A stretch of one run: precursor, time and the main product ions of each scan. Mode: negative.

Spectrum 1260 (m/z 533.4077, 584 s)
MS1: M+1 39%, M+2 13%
126.905:78; 457.353:34; 473.385:999; 474.153:22; 474.386:448; 475.367:22; 475.385:51

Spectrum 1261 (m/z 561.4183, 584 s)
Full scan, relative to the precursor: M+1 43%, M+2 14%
126.906:130; 227.201:999; 241.219:176; 310.239:123; 333.211:163; 502.417:130; 561.419:909

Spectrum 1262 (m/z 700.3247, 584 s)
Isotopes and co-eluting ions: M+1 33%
236.248:23; 312.290:646; 313.295:112; 405.040:29; 456.269:46; 476.274:104; 496.283:108; 497.286:23; 516.280:30; 641.525:30; 641.573:999; 642.575:326

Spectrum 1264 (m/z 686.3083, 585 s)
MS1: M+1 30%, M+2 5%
305.007:62; 312.291:292; 313.293:80; 391.025:45; 456.265:54; 641.570:999; 642.581:191

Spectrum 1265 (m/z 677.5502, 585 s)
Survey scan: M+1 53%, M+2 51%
126.905:999

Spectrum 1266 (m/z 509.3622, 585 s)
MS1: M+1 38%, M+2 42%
363.190:906; 364.190:999; 433.263:929

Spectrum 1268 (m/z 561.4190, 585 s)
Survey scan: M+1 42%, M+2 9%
227.200:999; 241.220:644; 242.222:339; 561.414:922

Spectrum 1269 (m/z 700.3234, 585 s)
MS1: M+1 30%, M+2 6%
126.906:30; 227.201:29; 284.997:36; 312.291:606; 313.296:137; 456.274:25; 457.268:25; 476.273:96; 477.280:49; 496.283:115; 516.289:57; 540.271:65; 641.572:999; 642.574:400

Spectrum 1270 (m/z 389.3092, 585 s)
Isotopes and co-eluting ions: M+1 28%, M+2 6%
329.289:999

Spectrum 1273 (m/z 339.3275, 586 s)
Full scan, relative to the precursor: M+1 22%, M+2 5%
339.328:999

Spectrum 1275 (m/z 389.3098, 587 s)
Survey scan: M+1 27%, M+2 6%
329.278:999

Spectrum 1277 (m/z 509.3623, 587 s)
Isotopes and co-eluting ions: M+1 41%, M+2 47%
126.903:548; 363.193:999

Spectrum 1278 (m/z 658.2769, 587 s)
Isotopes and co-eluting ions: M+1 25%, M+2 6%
126.902:719; 313.291:999

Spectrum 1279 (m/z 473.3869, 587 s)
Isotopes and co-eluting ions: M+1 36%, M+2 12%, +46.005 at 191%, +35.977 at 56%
473.280:150; 473.296:235; 473.311:146; 473.385:999

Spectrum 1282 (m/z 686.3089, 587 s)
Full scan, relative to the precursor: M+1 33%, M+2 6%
312.290:382; 456.266:71; 496.284:74; 641.574:999; 642.575:265

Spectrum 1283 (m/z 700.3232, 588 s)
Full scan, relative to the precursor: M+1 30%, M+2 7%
289.055:22; 305.005:32; 312.291:516; 313.293:99; 456.270:44; 457.270:23; 476.271:61; 477.283:29; 496.281:64; 516.290:65; 517.295:26; 540.270:28; 641.573:999; 642.575:314

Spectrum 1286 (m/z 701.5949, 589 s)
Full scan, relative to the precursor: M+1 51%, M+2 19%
126.906:25; 304.999:28; 312.291:311; 313.294:54; 456.271:26; 457.268:28; 476.278:39; 496.278:48; 516.293:49; 540.271:27; 641.572:999; 642.575:499; 643.577:117

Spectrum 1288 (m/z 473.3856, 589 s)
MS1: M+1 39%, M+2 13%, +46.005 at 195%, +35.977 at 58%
473.387:999

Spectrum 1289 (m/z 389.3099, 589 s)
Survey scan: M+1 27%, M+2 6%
329.288:999

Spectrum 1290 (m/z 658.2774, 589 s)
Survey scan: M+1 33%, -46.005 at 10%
284.262:999; 312.287:740

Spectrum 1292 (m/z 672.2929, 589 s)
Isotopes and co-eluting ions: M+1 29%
284.260:999; 285.261:261; 428.242:213; 448.249:137; 468.252:141; 488.255:134; 612.330:158

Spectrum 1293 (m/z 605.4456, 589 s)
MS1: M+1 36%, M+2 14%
100.932:203; 126.905:467; 363.224:274; 567.389:198; 605.447:999

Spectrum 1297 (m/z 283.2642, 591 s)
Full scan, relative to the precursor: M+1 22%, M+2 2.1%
265.252:16; 283.265:999

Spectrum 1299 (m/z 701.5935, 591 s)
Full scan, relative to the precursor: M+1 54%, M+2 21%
312.290:279; 313.296:35; 456.273:25; 476.276:60; 496.281:47; 516.295:20; 517.289:43; 641.573:999; 642.575:548; 643.573:163

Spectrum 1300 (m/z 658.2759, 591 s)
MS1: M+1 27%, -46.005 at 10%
284.269:346; 312.290:999

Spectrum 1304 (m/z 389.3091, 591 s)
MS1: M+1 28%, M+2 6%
236.098:221; 329.290:999

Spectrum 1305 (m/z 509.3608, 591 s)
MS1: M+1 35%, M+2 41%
126.906:999

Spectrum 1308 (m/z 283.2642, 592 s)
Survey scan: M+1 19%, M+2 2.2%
282.255:6; 283.082:6; 283.264:999; 283.743:6

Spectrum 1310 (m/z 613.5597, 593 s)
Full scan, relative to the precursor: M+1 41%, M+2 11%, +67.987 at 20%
283.264:999; 284.267:168

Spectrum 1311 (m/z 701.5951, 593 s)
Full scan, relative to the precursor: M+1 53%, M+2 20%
312.291:220; 313.299:29; 476.275:59; 496.283:34; 641.572:999; 642.576:475; 643.581:128

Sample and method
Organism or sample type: Asparagopsis taxiformis
Mass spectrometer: Bruker timsTOF
Sample: material: gametophyte thalli; time: Fall; sampling year: 2021; site: Shikmona; temp: 27
Project: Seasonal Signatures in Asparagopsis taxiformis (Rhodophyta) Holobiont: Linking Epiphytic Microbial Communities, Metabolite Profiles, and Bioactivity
